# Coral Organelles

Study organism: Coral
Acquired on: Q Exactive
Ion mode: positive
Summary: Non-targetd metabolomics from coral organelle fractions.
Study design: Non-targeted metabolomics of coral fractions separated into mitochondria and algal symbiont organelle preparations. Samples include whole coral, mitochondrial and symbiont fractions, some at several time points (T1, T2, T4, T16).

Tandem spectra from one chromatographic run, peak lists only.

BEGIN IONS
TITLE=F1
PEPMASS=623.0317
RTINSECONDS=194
125.992 4
269.939 4
274.932 4
287.949 5
289.943 8
290.926 4
329.957 4
331.955 11
333.950 5
351.959 9
353.954 6
373.963 5
391.972 6
393.970 25
395.966 5
411.982 4
413.977 16
415.972 14
455.987 23
457.981 7
475.992 25
477.989 42
478.988 5
540.006 100
541.010 13
558.017 34
559.020 5
623.032 98
END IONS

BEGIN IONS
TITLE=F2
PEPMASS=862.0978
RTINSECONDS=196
128.073 6
159.070 6
181.047 43
182.049 5
195.112 6
207.057 5
239.048 6
239.090 15
239.139 5
240.100 4
241.069 100
247.086 5
251.167 5
330.989 5
337.147 4
346.890 5
453.436 4
478.983 5
523.304 6
557.930 4
632.320 5
644.011 19
645.018 5
693.971 4
722.295 7
811.576 5
812.767 7
END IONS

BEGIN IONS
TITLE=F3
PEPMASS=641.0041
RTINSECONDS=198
99.012 5
123.090 6
128.071 6
268.175 5
273.156 4
279.007 5
291.178 7
349.215 5
445.801 5
538.005 5
543.097 5
562.017 6
582.020 9
602.028 100
603.027 13
604.023 6
637.037 6
END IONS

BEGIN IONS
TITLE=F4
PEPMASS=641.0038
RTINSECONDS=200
152.112 8
157.103 6
195.113 9
199.133 6
290.945 6
310.989 6
313.919 7
337.201 6
340.000 6
375.902 8
396.926 6
445.294 6
461.063 6
475.056 6
518.008 12
540.020 10
582.010 7
582.041 13
595.939 6
597.297 7
601.970 11
602.023 100
603.000 8
603.038 17
622.034 7
631.199 6
635.385 7
641.013 9
END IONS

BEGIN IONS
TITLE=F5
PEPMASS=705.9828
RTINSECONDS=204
156.097 4
159.069 3
163.026 4
188.021 5
239.182 4
251.156 3
305.241 4
324.215 4
364.210 4
595.170 6
602.015 7
607.874 4
622.032 7
644.012 100
645.012 12
655.744 4
659.702 4
677.999 5
699.438 4
705.982 31
END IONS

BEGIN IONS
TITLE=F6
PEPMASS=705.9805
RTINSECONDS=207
154.087 5
221.135 5
225.077 5
331.002 4
378.182 4
384.945 5
393.269 4
533.321 4
548.779 5
602.037 6
605.057 4
644.010 100
645.011 25
646.011 5
667.927 5
684.824 5
687.451 7
702.445 4
705.988 28
END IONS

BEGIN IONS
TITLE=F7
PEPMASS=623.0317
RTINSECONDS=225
125.992 3
269.936 5
287.948 4
289.942 7
290.927 5
291.937 4
329.959 4
331.953 12
333.948 5
351.958 9
353.952 6
373.963 3
393.969 21
395.964 4
413.976 16
415.972 14
455.989 20
457.981 7
475.993 23
477.990 39
478.986 5
540.006 100
541.007 10
558.016 35
559.020 5
623.032 92
END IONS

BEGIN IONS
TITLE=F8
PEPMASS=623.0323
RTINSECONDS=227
125.992 4
269.940 6
287.948 5
289.942 8
290.928 5
292.924 4
331.953 12
333.949 4
351.959 7
353.957 5
373.965 5
393.970 25
395.969 4
413.976 13
415.974 14
455.988 22
457.980 7
475.994 25
477.989 43
478.992 5
540.006 100
541.009 13
558.018 32
559.021 5
623.032 94
END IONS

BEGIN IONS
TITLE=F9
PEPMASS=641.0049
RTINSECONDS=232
106.071 7
175.091 6
177.114 10
187.034 5
243.131 5
291.190 6
309.029 6
371.963 7
375.907 6
386.201 5
391.093 7
397.001 7
397.027 6
413.989 5
416.000 6
431.040 5
439.072 6
467.194 7
482.778 6
517.993 5
539.995 6
601.053 5
602.022 100
603.019 18
622.873 5
END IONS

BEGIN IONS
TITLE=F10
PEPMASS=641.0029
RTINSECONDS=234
171.115 17
233.005 10
269.064 9
275.121 11
283.769 10
323.950 10
353.946 9
363.133 10
422.949 12
453.885 9
456.005 17
458.991 9
471.086 11
477.987 13
516.970 9
524.862 9
538.027 16
540.021 10
582.025 20
583.009 12
601.779 11
602.027 100
603.022 41
622.016 12
632.994 10
637.974 13
639.368 9
641.002 21
END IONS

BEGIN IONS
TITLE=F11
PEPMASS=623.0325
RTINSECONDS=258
247.933 4
269.937 4
287.948 4
289.943 7
290.927 5
291.938 5
311.945 3
329.958 4
331.953 11
351.960 8
352.944 4
353.955 5
373.963 4
393.970 23
395.964 3
413.976 16
415.971 12
455.986 20
457.983 8
475.995 23
477.989 37
478.989 5
540.006 100
541.009 11
558.017 32
559.021 4
602.022 3
623.032 83
END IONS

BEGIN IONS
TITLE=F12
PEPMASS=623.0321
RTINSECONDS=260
125.992 4
245.937 4
269.937 5
287.948 5
289.943 7
290.929 5
291.939 5
329.957 5
331.954 11
333.952 4
349.964 3
351.958 9
353.955 4
373.962 4
393.971 23
395.967 4
413.976 14
415.973 13
455.987 22
457.982 7
475.992 23
477.989 39
478.985 4
540.006 100
541.010 13
558.016 33
559.017 4
623.032 90
END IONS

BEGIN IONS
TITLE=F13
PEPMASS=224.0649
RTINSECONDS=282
101.946 24
110.044 25
116.946 24
121.097 25
123.085 34
148.994 22
149.024 22
149.093 27
154.075 27
155.987 28
164.106 24
167.057 22
188.968 24
191.009 22
192.000 24
198.989 30
207.034 100
208.977 28
209.011 93
215.064 22
216.981 25
END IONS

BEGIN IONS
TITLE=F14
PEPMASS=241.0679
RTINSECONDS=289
100.962 35
109.106 49
149.058 33
163.025 34
183.172 41
201.066 35
201.088 46
219.086 96
237.102 100
END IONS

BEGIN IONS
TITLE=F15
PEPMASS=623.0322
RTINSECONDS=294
269.938 4
287.947 5
289.943 6
290.927 6
311.949 5
329.957 5
331.954 12
333.948 4
351.959 11
353.956 5
373.963 4
393.970 23
395.967 5
411.982 4
413.976 16
415.971 18
455.988 22
457.982 5
475.994 26
477.989 44
478.989 5
540.007 100
541.009 12
558.017 31
559.021 4
623.033 96
END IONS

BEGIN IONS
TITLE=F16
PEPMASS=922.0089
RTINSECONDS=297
195.107 5
213.088 3
292.898 3
297.144 3
316.120 3
354.254 3
355.009 3
373.229 3
391.190 2
411.104 2
540.832 3
596.114 3
600.737 5
678.994 3
772.948 3
778.945 3
794.125 2
804.991 3
915.051 3
922.014 100
END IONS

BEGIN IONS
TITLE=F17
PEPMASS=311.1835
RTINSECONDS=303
109.031 3
125.057 4
135.043 3
142.943 5
150.972 3
153.055 10
165.160 3
171.989 3
175.069 3
177.005 3
181.050 7
181.122 9
187.023 4
191.105 21
193.025 3
195.096 5
202.949 3
203.069 3
209.082 6
209.117 100
210.122 17
212.878 3
219.177 6
229.061 3
230.876 4
237.114 20
287.115 3
287.150 3
END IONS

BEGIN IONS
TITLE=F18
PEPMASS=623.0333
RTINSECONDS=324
125.992 4
269.936 4
274.934 4
287.946 5
289.945 7
290.927 4
291.940 4
309.953 4
329.957 5
331.953 13
333.949 5
351.961 9
353.957 5
373.962 4
393.970 22
395.967 4
413.975 16
415.970 17
455.988 20
457.983 8
475.994 23
477.988 43
478.980 4
540.006 100
541.009 11
558.017 34
559.022 4
623.033 86
END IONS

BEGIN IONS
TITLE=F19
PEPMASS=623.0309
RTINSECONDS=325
204.974 3
247.935 4
287.947 5
289.943 7
290.927 4
291.937 4
311.948 4
329.957 5
331.953 12
333.949 4
351.960 8
353.957 5
371.969 4
373.967 4
393.969 25
395.967 4
413.975 16
415.972 14
455.987 16
457.984 7
475.994 22
476.997 4
477.989 42
478.984 5
540.006 100
541.010 13
558.016 33
623.032 93
END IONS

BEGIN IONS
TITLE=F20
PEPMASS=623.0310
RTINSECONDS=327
125.992 5
269.937 5
287.947 6
289.942 7
290.928 4
291.938 5
311.947 4
329.958 5
331.952 12
333.948 5
351.958 8
352.945 4
353.953 6
393.969 22
395.967 5
411.979 4
413.974 15
415.970 15
455.986 21
457.981 7
475.993 25
477.987 40
478.989 5
540.004 100
541.006 12
558.016 33
559.015 4
623.030 88
END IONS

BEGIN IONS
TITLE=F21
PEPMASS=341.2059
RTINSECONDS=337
150.060 5
161.135 4
191.112 4
196.883 6
207.149 4
239.118 4
327.212 4
339.018 4
339.250 4
341.205 100
END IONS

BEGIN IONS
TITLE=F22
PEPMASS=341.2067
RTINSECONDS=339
101.952 5
124.996 4
133.112 6
149.132 5
165.970 6
173.141 4
180.061 5
185.097 5
185.129 4
203.050 5
215.146 4
222.111 4
229.112 5
233.961 6
234.151 7
237.979 6
243.145 5
247.116 16
265.130 25
266.136 7
269.135 5
288.153 4
339.204 5
341.209 100
END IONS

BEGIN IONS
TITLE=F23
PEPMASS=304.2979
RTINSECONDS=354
97.995 7
107.089 11
133.104 7
141.042 5
168.096 5
175.108 8
188.117 10
190.170 5
210.922 5
212.235 100
213.250 5
240.914 5
268.164 5
286.098 5
302.310 6
304.297 80
END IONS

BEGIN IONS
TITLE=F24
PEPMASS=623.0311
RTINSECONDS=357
247.933 5
269.934 4
287.945 4
289.942 8
290.928 5
291.940 4
292.923 4
329.959 4
331.951 11
333.947 5
351.960 8
353.957 6
373.965 5
393.969 28
395.966 6
411.983 4
413.977 17
415.972 15
455.987 22
457.981 6
475.992 29
477.988 42
478.992 5
540.006 99
541.010 14
558.016 36
559.018 4
623.033 100
END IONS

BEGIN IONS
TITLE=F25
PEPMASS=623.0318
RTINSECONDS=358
204.974 4
269.936 4
274.929 3
287.947 3
289.943 8
290.926 5
291.939 5
311.947 4
329.958 4
331.953 13
351.959 10
352.943 4
353.953 6
373.964 5
393.970 26
395.966 4
413.976 15
415.973 15
455.988 23
457.986 6
475.993 24
477.988 38
478.987 6
540.006 100
541.010 12
558.016 32
559.020 5
623.032 83
END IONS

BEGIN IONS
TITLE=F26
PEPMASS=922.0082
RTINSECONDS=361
181.080 3
227.055 3
284.193 4
306.943 3
454.794 3
478.208 3
564.050 3
640.784 4
669.205 5
682.952 3
750.882 4
800.671 4
922.008 100
END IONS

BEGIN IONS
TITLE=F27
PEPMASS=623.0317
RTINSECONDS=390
125.991 5
204.974 4
245.934 4
287.948 5
289.941 8
291.939 4
329.957 4
331.953 11
333.948 4
351.961 10
353.957 6
373.962 6
391.972 4
393.971 24
395.967 4
413.977 15
415.971 15
416.966 4
455.987 24
457.985 7
475.993 22
477.990 37
478.991 4
540.006 100
541.012 10
558.016 34
559.019 4
623.033 93
END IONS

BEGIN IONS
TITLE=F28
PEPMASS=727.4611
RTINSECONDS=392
110.072 5
139.076 4
169.101 6
195.102 5
199.096 4
231.026 4
233.051 4
278.145 5
301.135 3
313.213 7
450.102 4
529.019 4
601.309 5
624.116 4
725.364 4
727.462 100
END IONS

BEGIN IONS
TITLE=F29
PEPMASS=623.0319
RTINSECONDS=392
125.992 6
269.936 6
287.948 4
289.943 9
290.928 5
291.938 5
311.950 4
329.956 5
331.956 12
349.962 4
351.959 9
353.955 6
373.966 6
393.971 26
395.966 4
411.982 4
413.976 17
415.973 16
455.988 24
457.980 7
475.994 25
477.988 41
478.988 5
540.007 100
541.009 13
558.016 36
559.015 5
623.032 88
END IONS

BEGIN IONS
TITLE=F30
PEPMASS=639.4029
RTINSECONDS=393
149.030 4
164.938 4
177.051 4
184.077 4
233.156 4
264.161 4
279.158 4
283.116 4
315.185 5
341.158 4
369.196 4
414.967 5
417.277 4
439.085 4
453.213 4
455.986 5
457.217 4
639.409 100
END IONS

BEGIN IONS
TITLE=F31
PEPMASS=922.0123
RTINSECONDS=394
135.117 4
200.177 4
301.145 17
302.136 4
333.127 4
367.230 4
382.941 4
557.239 4
565.963 4
581.885 4
607.169 4
657.981 5
660.786 5
669.273 4
789.975 7
847.423 4
863.146 4
922.013 100
END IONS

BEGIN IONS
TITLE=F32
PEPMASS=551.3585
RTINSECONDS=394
127.036 11
136.073 5
140.067 5
155.068 5
171.061 5
171.140 5
175.035 5
181.090 7
199.094 5
212.146 6
234.151 5
234.963 6
287.143 4
289.148 5
303.233 5
340.243 4
346.246 4
347.869 5
396.218 7
465.249 6
515.351 6
517.291 5
551.356 100
END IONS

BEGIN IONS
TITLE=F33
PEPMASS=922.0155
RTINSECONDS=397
177.116 4
179.149 4
184.071 4
204.083 4
223.060 4
224.102 4
293.206 4
301.142 18
311.149 4
331.165 5
370.916 4
421.215 3
468.995 4
563.196 4
593.248 4
765.930 4
794.050 3
922.020 100
END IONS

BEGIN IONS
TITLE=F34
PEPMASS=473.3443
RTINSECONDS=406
127.075 4
133.089 3
142.925 5
160.941 5
173.129 4
186.123 3
190.931 4
194.960 3
215.133 3
217.040 4
222.941 4
229.141 3
232.089 3
233.161 4
242.951 3
251.050 6
252.994 3
298.243 3
305.091 5
325.229 5
361.157 4
364.173 3
417.216 5
423.290 3
429.057 4
471.053 4
471.240 7
473.342 100
END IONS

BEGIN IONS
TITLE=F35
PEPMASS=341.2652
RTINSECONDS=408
116.957 6
133.099 5
169.104 7
177.091 6
179.152 5
197.135 11
203.106 6
211.052 7
215.157 6
233.154 11
263.240 10
283.161 7
298.278 7
307.209 5
341.266 100
END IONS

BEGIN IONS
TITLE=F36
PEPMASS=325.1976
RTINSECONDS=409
98.988 5
107.089 4
154.133 4
184.204 15
186.224 100
187.222 7
195.122 5
199.039 4
253.225 4
257.134 5
259.999 4
265.104 5
269.136 20
305.300 4
309.181 5
325.197 98
END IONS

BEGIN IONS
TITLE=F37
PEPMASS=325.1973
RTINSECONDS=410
125.016 8
137.011 11
139.040 8
184.100 11
184.206 11
186.223 100
247.101 9
269.124 16
270.138 8
271.170 8
317.138 8
325.199 40
END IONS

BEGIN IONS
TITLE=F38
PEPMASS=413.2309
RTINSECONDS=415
121.101 7
125.950 4
132.043 3
133.105 4
145.066 4
157.064 5
159.097 3
159.118 13
167.086 4
171.088 5
172.091 3
173.094 6
185.097 5
187.112 100
188.115 15
197.129 5
199.118 7
201.125 5
241.150 3
241.193 4
245.164 3
283.206 4
336.211 4
366.206 3
387.258 3
END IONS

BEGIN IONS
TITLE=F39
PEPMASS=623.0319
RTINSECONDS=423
125.991 4
287.947 4
289.943 8
290.925 6
292.921 4
311.946 4
329.957 5
331.954 10
333.946 6
349.963 4
351.959 9
353.955 6
373.965 5
393.970 25
394.973 4
395.968 6
413.976 16
415.972 14
455.989 20
457.982 7
475.993 21
477.988 44
478.984 8
540.006 100
541.012 12
558.017 31
559.020 4
623.032 81
END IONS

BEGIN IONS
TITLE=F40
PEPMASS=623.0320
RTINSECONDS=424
125.991 6
245.939 4
269.936 5
287.950 4
289.944 6
290.927 7
291.939 5
311.946 4
329.960 3
331.953 14
333.949 4
351.959 13
353.954 6
373.962 4
393.971 27
395.970 5
413.974 17
415.972 15
455.988 20
457.985 4
475.995 25
477.990 41
478.992 4
540.006 100
541.011 14
558.016 34
559.021 5
623.032 94
END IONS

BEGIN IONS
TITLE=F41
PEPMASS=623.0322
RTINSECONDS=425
247.933 4
269.936 4
287.945 6
289.942 8
290.926 7
291.940 4
309.949 4
329.958 4
331.955 12
333.949 5
351.959 12
353.954 5
373.964 5
391.976 4
393.969 25
395.963 5
413.977 13
415.970 17
455.987 19
457.982 7
475.992 23
477.989 37
478.984 5
540.005 100
541.010 11
558.016 31
559.021 4
623.031 76
END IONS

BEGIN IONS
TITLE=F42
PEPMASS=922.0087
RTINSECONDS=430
143.068 3
175.148 4
325.079 3
340.019 4
506.070 5
520.252 3
535.239 5
574.658 3
619.962 4
622.042 5
922.004 100
END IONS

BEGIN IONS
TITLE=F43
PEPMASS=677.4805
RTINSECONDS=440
185.093 3
200.018 2
211.101 3
282.281 2
303.812 2
375.136 2
519.327 2
523.319 2
677.483 100
END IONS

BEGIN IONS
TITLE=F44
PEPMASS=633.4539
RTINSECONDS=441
147.082 2
193.082 3
204.147 2
235.917 2
315.966 2
337.149 2
339.172 2
343.230 3
443.290 3
541.409 3
631.352 2
633.453 100
END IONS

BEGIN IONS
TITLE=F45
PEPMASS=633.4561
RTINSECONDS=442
165.099 9
258.288 6
279.041 5
301.143 7
302.989 5
315.217 5
367.283 6
381.202 5
513.059 6
631.339 5
633.454 100
END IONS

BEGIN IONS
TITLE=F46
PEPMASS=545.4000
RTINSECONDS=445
111.083 8
163.147 8
176.158 6
195.112 5
247.089 7
267.111 6
299.206 5
495.306 5
543.329 7
545.404 100
END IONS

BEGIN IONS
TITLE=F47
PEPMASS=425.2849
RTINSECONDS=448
123.105 5
136.088 6
156.955 6
196.889 5
199.113 4
207.083 4
217.098 4
228.879 5
247.897 5
287.944 6
289.198 6
309.174 4
340.118 5
368.029 7
370.326 5
425.287 100
END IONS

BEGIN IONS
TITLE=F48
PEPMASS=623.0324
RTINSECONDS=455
204.971 4
269.935 5
274.933 4
287.948 4
289.942 7
290.931 4
291.939 4
329.953 4
331.953 13
333.947 4
351.959 10
353.957 6
373.960 5
393.969 22
395.968 5
413.978 13
415.971 14
416.958 4
455.988 18
457.986 6
475.992 21
477.989 44
478.984 6
540.006 100
541.009 11
558.018 29
559.019 4
623.033 74
END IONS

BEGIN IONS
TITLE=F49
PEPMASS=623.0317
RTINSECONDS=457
125.991 5
245.937 4
269.935 4
287.945 6
289.943 10
290.927 6
291.937 5
311.950 4
329.957 4
331.954 12
351.957 9
353.953 5
373.962 5
391.976 4
393.970 21
395.968 6
413.975 16
415.968 14
455.987 22
457.982 5
475.992 22
477.990 45
478.982 5
540.005 100
541.004 12
558.017 33
559.017 7
623.030 90
END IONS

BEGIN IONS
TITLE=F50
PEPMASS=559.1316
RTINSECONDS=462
135.113 2
155.104 2
184.869 3
184.888 3
207.035 2
223.059 9
226.052 3
227.041 7
228.051 3
229.029 3
230.031 2
239.237 2
250.156 2
283.051 3
286.016 4
287.008 6
287.041 2
287.994 3
299.065 5
301.060 8
301.226 3
302.054 2
357.066 6
358.070 6
360.065 3
373.103 3
376.067 2
559.131 100
END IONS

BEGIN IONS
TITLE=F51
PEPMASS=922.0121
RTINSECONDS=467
209.117 5
233.146 4
242.856 5
269.873 5
493.290 7
754.423 4
789.982 12
922.014 100
END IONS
